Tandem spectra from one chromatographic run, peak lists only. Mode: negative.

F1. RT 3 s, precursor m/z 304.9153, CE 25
#mass,RelativeIntensity
174.9560,1.00
146.9608,0.16
304.9149,0.03

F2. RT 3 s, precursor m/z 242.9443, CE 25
#mass,RelativeIntensity
174.9560,1.00
146.9608,0.26

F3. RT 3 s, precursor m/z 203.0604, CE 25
#mass,RelativeIntensity
161.0130,1.00
203.0604,0.22
118.9655,0.09
114.9384,0.07
156.9990,0.03
158.9971,0.03
201.0446,0.02
146.9606,0.02

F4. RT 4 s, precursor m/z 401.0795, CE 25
#mass,RelativeIntensity
331.1103,1.00
357.0899,0.71
112.9853,0.41
313.0986,0.35
213.7793,0.28
248.9033,0.17
301.9464,0.14
264.9376,0.12
264.8750,0.11
180.9722,0.10
174.9556,0.10
333.0031,0.08
350.8713,0.08
306.8754,0.07

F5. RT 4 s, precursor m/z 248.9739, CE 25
#mass,RelativeIntensity
112.9850,1.00
248.9741,0.86
180.9121,0.24
180.9238,0.11
180.9726,0.04
198.9247,0.02
213.7972,0.02

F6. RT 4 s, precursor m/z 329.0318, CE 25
#mass,RelativeIntensity
241.0515,1.00
197.0609,0.95
174.9560,0.73
285.0416,0.36
146.9226,0.26
192.9298,0.26
90.9328,0.24
146.9606,0.15
329.0308,0.12
218.1026,0.09
298.0654,0.09
112.9856,0.08
177.0873,0.08
273.3345,0.07

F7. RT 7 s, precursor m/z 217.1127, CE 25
#mass,RelativeIntensity
175.0651,1.00
146.9609,0.36
148.9568,0.32
217.1123,0.22
127.8694,0.19
96.9592,0.18
159.8601,0.17
133.0179,0.16
213.9554,0.15
87.0081,0.15
170.8837,0.14
173.0483,0.09
120.9618,0.08
209.0672,0.06

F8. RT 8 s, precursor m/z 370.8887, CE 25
#mass,RelativeIntensity
166.9239,1.00
174.9562,0.50
234.9136,0.15
296.8684,0.15
302.8419,0.14
94.1159,0.12

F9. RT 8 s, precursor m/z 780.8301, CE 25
#mass,RelativeIntensity
304.9153,1.00
112.9850,0.35
174.9569,0.21
301.9106,0.20
359.4093,0.20
558.5729,0.17
491.1857,0.16
312.7645,0.16
159.8573,0.15

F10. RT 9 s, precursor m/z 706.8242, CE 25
#mass,RelativeIntensity
434.8756,1.00
304.9151,0.92
112.9853,0.34
174.9567,0.31
223.9220,0.11
512.8280,0.11
105.0018,0.10

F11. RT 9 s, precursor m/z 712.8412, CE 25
#mass,RelativeIntensity
304.9151,1.00
112.9853,0.17
372.9061,0.16
174.9566,0.15
440.8925,0.14
508.8207,0.12
217.8925,0.08
440.8299,0.08
180.0821,0.07
672.8872,0.07
75.0266,0.07
496.5246,0.07
647.2039,0.07
155.9960,0.07

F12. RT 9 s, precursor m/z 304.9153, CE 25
#mass,RelativeIntensity
174.9559,1.00
146.9608,0.16
304.9149,0.04

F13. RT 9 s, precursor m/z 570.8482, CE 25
#mass,RelativeIntensity
304.9149,1.00
174.9556,0.31
434.8746,0.30
456.9552,0.05
112.9850,0.05
152.9507,0.04

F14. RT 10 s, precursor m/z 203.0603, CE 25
#mass,RelativeIntensity
161.0130,1.00
203.0605,0.23
118.9656,0.09
114.9382,0.08
158.9977,0.05
156.9991,0.04
175.0650,0.02
201.0451,0.02
146.9608,0.02

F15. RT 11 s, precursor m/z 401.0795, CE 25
#mass,RelativeIntensity
331.1105,1.00
357.0883,0.78
112.9851,0.42
313.0996,0.37
213.7876,0.19
264.8734,0.16
264.9405,0.14
174.9553,0.11
180.9739,0.10
248.9042,0.09
333.0031,0.08
332.8603,0.07

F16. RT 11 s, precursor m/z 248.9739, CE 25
#mass,RelativeIntensity
248.9740,1.00
112.9849,0.95
180.9120,0.23
180.9236,0.11
180.9730,0.03
198.9246,0.02

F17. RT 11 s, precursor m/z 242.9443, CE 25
#mass,RelativeIntensity
174.9559,1.00
146.9608,0.25

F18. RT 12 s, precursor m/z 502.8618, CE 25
#mass,RelativeIntensity
304.9153,1.00
174.9558,0.53
434.8736,0.14
434.9690,0.07
366.9004,0.07
216.8505,0.07
390.9805,0.07
278.9181,0.05
246.1445,0.05
440.2960,0.05

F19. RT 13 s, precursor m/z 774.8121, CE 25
#mass,RelativeIntensity
434.8739,1.00
304.9159,0.96
112.9849,0.55
216.0442,0.34
129.9754,0.31
502.8652,0.22
418.8227,0.20
267.9113,0.19
174.9565,0.19
88.0122,0.18

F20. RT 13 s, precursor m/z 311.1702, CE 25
#mass,RelativeIntensity
174.9559,1.00
146.9608,0.09
311.1690,0.05
282.8814,0.04
242.9440,0.04

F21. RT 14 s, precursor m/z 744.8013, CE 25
#mass,RelativeIntensity
112.9852,1.00
174.9570,0.56
217.9055,0.55
404.8672,0.45
472.8557,0.40
275.0045,0.38
253.1364,0.32
245.7482,0.31

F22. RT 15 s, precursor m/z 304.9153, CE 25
#mass,RelativeIntensity
174.9559,1.00
146.9608,0.17
304.9157,0.04

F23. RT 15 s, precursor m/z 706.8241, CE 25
#mass,RelativeIntensity
434.8741,1.00
304.9153,0.95
112.9852,0.32
174.9568,0.26
288.9362,0.13
450.0642,0.13
168.2007,0.10
217.8581,0.10
218.8007,0.09

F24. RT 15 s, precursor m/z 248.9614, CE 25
#mass,RelativeIntensity
112.9850,1.00
180.9122,0.25
180.9237,0.10
180.9734,0.03
198.9239,0.02

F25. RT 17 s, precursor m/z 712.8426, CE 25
#mass,RelativeIntensity
304.9147,1.00
372.9019,0.20
174.9564,0.18
112.9853,0.17
294.8863,0.11
214.7776,0.08
348.9146,0.08
440.8892,0.08
210.2429,0.07
150.0189,0.07

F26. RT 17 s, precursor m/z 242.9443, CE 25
#mass,RelativeIntensity
174.9560,1.00
146.9608,0.28

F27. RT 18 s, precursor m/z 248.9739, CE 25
#mass,RelativeIntensity
112.9850,1.00
248.9740,0.92
180.9121,0.22
180.9235,0.09
180.9721,0.03

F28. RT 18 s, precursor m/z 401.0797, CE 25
#mass,RelativeIntensity
331.1100,1.00
357.0895,0.58
313.0991,0.46
112.9851,0.45
264.9399,0.12
248.9061,0.11
174.9562,0.11
216.2290,0.09
264.8759,0.09
216.2075,0.07
332.8659,0.07
362.3911,0.06
180.9718,0.06

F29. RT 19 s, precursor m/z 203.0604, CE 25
#mass,RelativeIntensity
161.0130,1.00
203.0606,0.25
118.9656,0.09
114.9381,0.08
156.9988,0.06
158.9977,0.04
175.0660,0.03
201.0453,0.02
184.9501,0.02

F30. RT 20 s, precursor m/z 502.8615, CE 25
#mass,RelativeIntensity
304.9150,1.00
174.9558,0.47
213.9607,0.17
434.8753,0.11
366.8985,0.07
248.7707,0.06
301.8920,0.05

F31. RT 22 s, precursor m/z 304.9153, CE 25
#mass,RelativeIntensity
174.9559,1.00
146.9608,0.17
304.9151,0.04

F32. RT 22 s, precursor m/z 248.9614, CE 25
#mass,RelativeIntensity
112.9850,1.00
180.9122,0.22
180.9238,0.12
180.9725,0.04
198.9239,0.03
136.9322,0.02

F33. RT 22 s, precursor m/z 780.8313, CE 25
#mass,RelativeIntensity
304.9163,1.00
112.9850,0.38
301.9448,0.27
174.9544,0.20
372.9058,0.19
440.8969,0.16
176.9351,0.12
173.8242,0.12

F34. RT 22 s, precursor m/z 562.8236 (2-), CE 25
#mass,RelativeIntensity
278.9167,1.00
112.9849,0.93
290.9454,0.75
819.3552,0.73
217.9153,0.69
515.7050,0.62
301.5945,0.57
304.7675,0.56
315.8599,0.56

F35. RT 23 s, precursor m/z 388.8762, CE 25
#mass,RelativeIntensity
174.9561,1.00
252.9106,0.10
276.8984,0.07
365.1042,0.07
252.3038,0.06

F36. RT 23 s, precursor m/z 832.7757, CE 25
#mass,RelativeIntensity
112.9853,1.00
463.5178,0.74
105.6574,0.63

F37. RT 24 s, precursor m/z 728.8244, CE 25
#mass,RelativeIntensity
304.9161,1.00
112.9852,0.74
524.7830,0.38
388.8894,0.36
360.7271,0.31
174.9564,0.31
456.8836,0.28
89.0242,0.24

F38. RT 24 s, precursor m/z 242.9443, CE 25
#mass,RelativeIntensity
174.9560,1.00
146.9608,0.26

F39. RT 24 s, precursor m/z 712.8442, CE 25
#mass,RelativeIntensity
304.9150,1.00
112.9850,0.22
174.9566,0.14
372.9074,0.14
440.8925,0.12
440.8275,0.10
265.1283,0.08
242.9456,0.08
672.8803,0.08
93.8567,0.07

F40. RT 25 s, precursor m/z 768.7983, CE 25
#mass,RelativeIntensity
304.9170,1.00
112.9853,0.55
434.8724,0.45
217.9054,0.44
410.7269,0.36
174.9558,0.36
564.8335,0.35
389.8249,0.32
463.2913,0.30
165.1264,0.26

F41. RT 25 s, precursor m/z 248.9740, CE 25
#mass,RelativeIntensity
248.9741,1.00
112.9850,0.97
180.9122,0.22
180.9236,0.10
180.9729,0.03
198.9240,0.03

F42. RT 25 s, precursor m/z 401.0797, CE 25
#mass,RelativeIntensity
331.1104,1.00
357.0902,0.52
112.9849,0.35
313.0991,0.32
174.9562,0.11
264.8766,0.10
264.9374,0.08
248.9007,0.07
333.0031,0.06
216.8033,0.06
317.0486,0.06
180.9725,0.06
317.0917,0.06
100.9110,0.05

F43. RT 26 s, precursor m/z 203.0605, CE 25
#mass,RelativeIntensity
161.0130,1.00
203.0604,0.25
118.9659,0.10
114.9381,0.08
158.9970,0.05
156.9987,0.05
201.0446,0.04
175.0649,0.02
115.9201,0.02

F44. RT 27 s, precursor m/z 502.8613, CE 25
#mass,RelativeIntensity
304.9151,1.00
174.9563,0.46
434.8710,0.09
466.0391,0.05
434.9660,0.05
407.2685,0.05
322.3896,0.05

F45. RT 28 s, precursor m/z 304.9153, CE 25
#mass,RelativeIntensity
174.9560,1.00
146.9609,0.16
304.9153,0.04

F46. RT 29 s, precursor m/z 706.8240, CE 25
#mass,RelativeIntensity
304.9151,1.00
434.8740,0.82
112.9854,0.33
174.9556,0.26
102.9563,0.12

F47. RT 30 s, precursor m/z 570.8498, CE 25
#mass,RelativeIntensity
304.9154,1.00
174.9563,0.37
434.8777,0.28
376.6623,0.07
391.2264,0.06
421.0685,0.06
539.9188,0.05
112.9854,0.05
180.9694,0.04

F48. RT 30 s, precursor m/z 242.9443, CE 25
#mass,RelativeIntensity
174.9559,1.00
146.9608,0.27

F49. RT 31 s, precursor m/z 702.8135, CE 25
#mass,RelativeIntensity
304.9150,1.00
214.8892,0.81
112.9849,0.72
294.8867,0.62
362.8721,0.43
278.9160,0.41
174.9563,0.40
680.1884,0.30
91.9997,0.29
495.4427,0.29

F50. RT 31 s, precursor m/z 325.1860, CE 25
#mass,RelativeIntensity
325.1850,1.00
189.0083,0.39
174.9562,0.22
146.9609,0.11
104.9535,0.08
188.9490,0.08
282.8868,0.07
144.9433,0.06
126.9048,0.06
256.8630,0.05

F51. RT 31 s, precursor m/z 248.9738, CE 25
#mass,RelativeIntensity
248.9741,1.00
112.9850,0.98
180.9119,0.19
180.9234,0.11
180.9732,0.02

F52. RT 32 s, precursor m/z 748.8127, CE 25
#mass,RelativeIntensity
408.8733,1.00
476.8632,0.47
112.9848,0.44
696.6246,0.23
174.9556,0.22
278.9151,0.22
547.1544,0.22
169.1134,0.21
547.2518,0.19

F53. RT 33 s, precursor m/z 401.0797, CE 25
#mass,RelativeIntensity
331.1107,1.00
357.0894,0.62
313.0989,0.48
112.9855,0.44
213.9648,0.24
264.9386,0.16
248.9048,0.15
264.8752,0.13
174.9565,0.12
180.9723,0.09
307.0242,0.08

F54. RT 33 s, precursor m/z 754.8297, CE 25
#mass,RelativeIntensity
112.9847,1.00
278.9162,0.70
213.9767,0.49
214.0011,0.49
346.9045,0.41
414.8890,0.39
301.9040,0.34
136.1598,0.29
102.9558,0.26
133.9062,0.25
115.9212,0.25
107.1299,0.24
166.9173,0.23

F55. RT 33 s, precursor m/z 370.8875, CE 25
#mass,RelativeIntensity
166.9240,1.00
174.9557,0.72
234.9135,0.33
100.8579,0.18
234.9413,0.15
99.8894,0.14

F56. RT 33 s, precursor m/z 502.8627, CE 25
#mass,RelativeIntensity
304.9151,1.00
174.9560,0.49
434.8757,0.11
434.9662,0.08
366.9787,0.07
215.2721,0.07
405.7105,0.05

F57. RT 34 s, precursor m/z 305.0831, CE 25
#mass,RelativeIntensity
174.9560,1.00
146.9608,0.18
305.0832,0.08

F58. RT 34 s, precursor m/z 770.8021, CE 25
#mass,RelativeIntensity
112.9851,1.00
294.8886,0.72
304.9124,0.61
389.9666,0.50
470.0209,0.47
144.0977,0.47

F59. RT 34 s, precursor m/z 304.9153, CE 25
#mass,RelativeIntensity
174.9560,1.00
146.9608,0.17
304.9148,0.03

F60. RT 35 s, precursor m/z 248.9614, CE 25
#mass,RelativeIntensity
112.9850,1.00
180.9121,0.20
180.9237,0.12
213.8770,0.02
180.9733,0.02

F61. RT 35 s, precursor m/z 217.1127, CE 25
#mass,RelativeIntensity
175.0649,1.00
146.9606,0.29
148.9572,0.24
148.9489,0.20
217.1128,0.16
127.8697,0.16
159.8602,0.16
96.9594,0.14
133.0178,0.11
214.8196,0.11
170.8836,0.10
87.0079,0.08
214.7992,0.07
214.0502,0.06

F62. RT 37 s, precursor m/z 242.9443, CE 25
#mass,RelativeIntensity
174.9560,1.00
146.9608,0.26

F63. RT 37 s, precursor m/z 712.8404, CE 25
#mass,RelativeIntensity
304.9153,1.00
372.9027,0.21
112.9850,0.20
174.9565,0.14
215.0930,0.13
440.8299,0.10
126.8654,0.07
80.0596,0.07

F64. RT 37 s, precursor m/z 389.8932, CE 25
#mass,RelativeIntensity
191.9463,1.00
174.9565,0.31
335.8410,0.29
321.9056,0.25

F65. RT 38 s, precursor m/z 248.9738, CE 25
#mass,RelativeIntensity
112.9849,1.00
248.9740,0.94
180.9119,0.19
180.9234,0.12
180.9730,0.03

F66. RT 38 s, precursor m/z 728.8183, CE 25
#mass,RelativeIntensity
112.9848,1.00
304.9161,0.84
174.9559,0.51
388.8896,0.48
411.9723,0.33
704.2965,0.33
252.9153,0.26
96.9123,0.24
96.0353,0.22

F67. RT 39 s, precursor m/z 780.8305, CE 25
#mass,RelativeIntensity
304.9153,1.00
112.9847,0.33
174.9557,0.19
324.0590,0.15
734.2183,0.15
117.0197,0.13
444.2274,0.13
358.6756,0.13
262.8105,0.13
203.1955,0.13
251.2401,0.12
237.0856,0.12

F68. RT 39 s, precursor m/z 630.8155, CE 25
#mass,RelativeIntensity
278.9160,1.00
274.9043,0.93
607.4363,0.78
391.0271,0.68
268.0716,0.67
208.9335,0.66

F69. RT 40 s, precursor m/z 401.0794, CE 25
#mass,RelativeIntensity
331.1104,1.00
357.0887,0.66
112.9848,0.49
313.0998,0.40
248.9043,0.12
174.9557,0.12
264.9393,0.11
264.8767,0.11
287.1215,0.07
83.0932,0.07
169.0821,0.07
129.9757,0.07
370.0656,0.06
360.3798,0.06

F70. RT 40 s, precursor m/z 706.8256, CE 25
#mass,RelativeIntensity
304.9165,1.00
434.8762,0.94
112.9852,0.46
174.9565,0.28
596.7794,0.16
323.6922,0.14
153.8087,0.13
105.0386,0.12

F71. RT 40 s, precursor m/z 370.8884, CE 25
#mass,RelativeIntensity
166.9238,1.00
174.9561,0.55
214.0395,0.37
234.9127,0.22
301.9028,0.15
106.9248,0.12
354.8810,0.12
148.1257,0.11
113.1043,0.11

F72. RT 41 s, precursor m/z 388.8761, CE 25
#mass,RelativeIntensity
174.9559,1.00
213.9703,0.25
276.8982,0.13
184.9498,0.10
274.9200,0.09
252.9133,0.09
301.9424,0.09
186.9094,0.08
184.8962,0.08

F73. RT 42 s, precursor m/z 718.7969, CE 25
#mass,RelativeIntensity
242.9443,1.00
112.9849,0.64
174.9562,0.60
310.9336,0.47
304.9166,0.39
446.8505,0.39
378.9185,0.29
378.8630,0.29
678.2494,0.26
102.9561,0.26
435.7467,0.23
258.2222,0.22
326.2495,0.22

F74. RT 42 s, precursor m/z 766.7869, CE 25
#mass,RelativeIntensity
112.9853,1.00
426.8568,0.47
652.1110,0.46
467.2010,0.39

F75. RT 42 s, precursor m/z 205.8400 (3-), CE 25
#mass,RelativeIntensity
163.9511,1.00
125.8727,0.94
161.8500,0.73
162.9822,0.69
157.8627,0.52
164.0234,0.23
259.5167,0.23
205.8399,0.23
201.9490,0.21
76.3261,0.20

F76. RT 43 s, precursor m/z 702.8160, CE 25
#mass,RelativeIntensity
304.9162,1.00
112.9853,0.96
294.8865,0.56
174.9570,0.36
278.9173,0.33
695.1774,0.29
241.0454,0.28
648.5872,0.27
259.8407,0.26
345.8130,0.25
97.0944,0.23

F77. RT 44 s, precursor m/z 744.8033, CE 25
#mass,RelativeIntensity
112.9850,1.00
404.8585,0.87
382.2653,0.50
174.9564,0.46
540.8342,0.45
222.9478,0.40

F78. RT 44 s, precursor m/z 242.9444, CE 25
#mass,RelativeIntensity
174.9561,1.00
146.9609,0.28

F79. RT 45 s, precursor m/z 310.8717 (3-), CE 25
#mass,RelativeIntensity
174.9561,1.00
242.9442,0.10
180.8993,0.05
146.9607,0.04
164.9273,0.03
136.9093,0.03
282.8816,0.03
214.0137,0.03
267.0311,0.03

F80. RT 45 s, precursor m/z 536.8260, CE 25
#mass,RelativeIntensity
92.9274,1.00
214.2025,0.90
284.8583,0.86
162.8413,0.57
154.8976,0.56
505.0499,0.55
109.0555,0.52
410.4554,0.47
103.0016,0.46

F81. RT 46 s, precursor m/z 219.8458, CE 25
#mass,RelativeIntensity
219.8460,1.00
160.8419,0.20
129.8669,0.01
161.8571,0.01
201.8353,0.01

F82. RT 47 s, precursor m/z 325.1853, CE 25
#mass,RelativeIntensity
296.9489,1.00
325.1857,0.55
210.9498,0.38
278.9386,0.32
184.9506,0.21
228.9611,0.20
112.9853,0.12
214.8259,0.07
214.8046,0.05
182.9551,0.05
301.9035,0.04

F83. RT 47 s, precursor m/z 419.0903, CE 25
#mass,RelativeIntensity
331.1127,1.00
92.9275,0.87
375.0996,0.43
94.9245,0.40
287.1215,0.37
407.1386,0.27
248.1448,0.26
210.7869,0.24
112.1343,0.23

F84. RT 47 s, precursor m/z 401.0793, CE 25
#mass,RelativeIntensity
331.1104,1.00
357.0895,0.69
313.0997,0.41
216.1783,0.07
331.1550,0.05
306.9222,0.04
114.1474,0.04

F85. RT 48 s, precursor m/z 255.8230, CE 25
#mass,RelativeIntensity
219.8459,1.00
119.0343,0.30
101.0237,0.12
255.8232,0.06
100.0396,0.05
220.0841,0.05
89.0234,0.04
218.1040,0.04

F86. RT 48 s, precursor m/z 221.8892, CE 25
#mass,RelativeIntensity
180.0666,1.00
162.8390,0.46
178.0872,0.18
107.0496,0.11
221.8892,0.11
163.0400,0.06
177.9132,0.04
78.9852,0.03
112.9849,0.03
115.9200,0.03
119.0496,0.02
118.8991,0.02

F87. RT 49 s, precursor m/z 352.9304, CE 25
#mass,RelativeIntensity
93.0338,1.00
79.9565,0.56

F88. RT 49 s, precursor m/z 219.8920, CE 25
#mass,RelativeIntensity
160.8419,1.00
91.0215,0.50
219.8926,0.28
172.0617,0.14
128.0712,0.13
92.9271,0.08
176.0744,0.06
162.8388,0.05
182.0751,0.04
94.9241,0.04
161.8565,0.04
88.0393,0.03
101.0236,0.03
129.8667,0.03

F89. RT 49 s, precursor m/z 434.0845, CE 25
#mass,RelativeIntensity
376.0359,1.00
92.9272,0.44
94.9242,0.42
260.0071,0.23
220.9146,0.19
248.9792,0.19
301.1100,0.18
212.8379,0.18
159.1753,0.17
410.3300,0.17
399.7430,0.17

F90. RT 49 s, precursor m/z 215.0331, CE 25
#mass,RelativeIntensity
215.0331,1.00
89.0236,0.54
94.9244,0.39
96.9217,0.33
179.0566,0.27
127.8697,0.17
161.0456,0.13
125.8735,0.13
173.0925,0.12
190.0566,0.07

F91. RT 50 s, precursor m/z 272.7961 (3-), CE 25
#mass,RelativeIntensity
94.9243,1.00
154.8805,0.54
96.9214,0.54
92.9273,0.36
212.8398,0.21
152.8837,0.21
146.9828,0.14
214.8369,0.12
156.8773,0.11
96.9594,0.06
449.2967,0.03
272.7965,0.03
112.9849,0.03

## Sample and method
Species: Homo sapiens
Instrument: ABI Sciex 6600 TripleTOF
Strain: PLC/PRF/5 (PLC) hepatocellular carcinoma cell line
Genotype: wild type
Material: Cultured cells
Sample: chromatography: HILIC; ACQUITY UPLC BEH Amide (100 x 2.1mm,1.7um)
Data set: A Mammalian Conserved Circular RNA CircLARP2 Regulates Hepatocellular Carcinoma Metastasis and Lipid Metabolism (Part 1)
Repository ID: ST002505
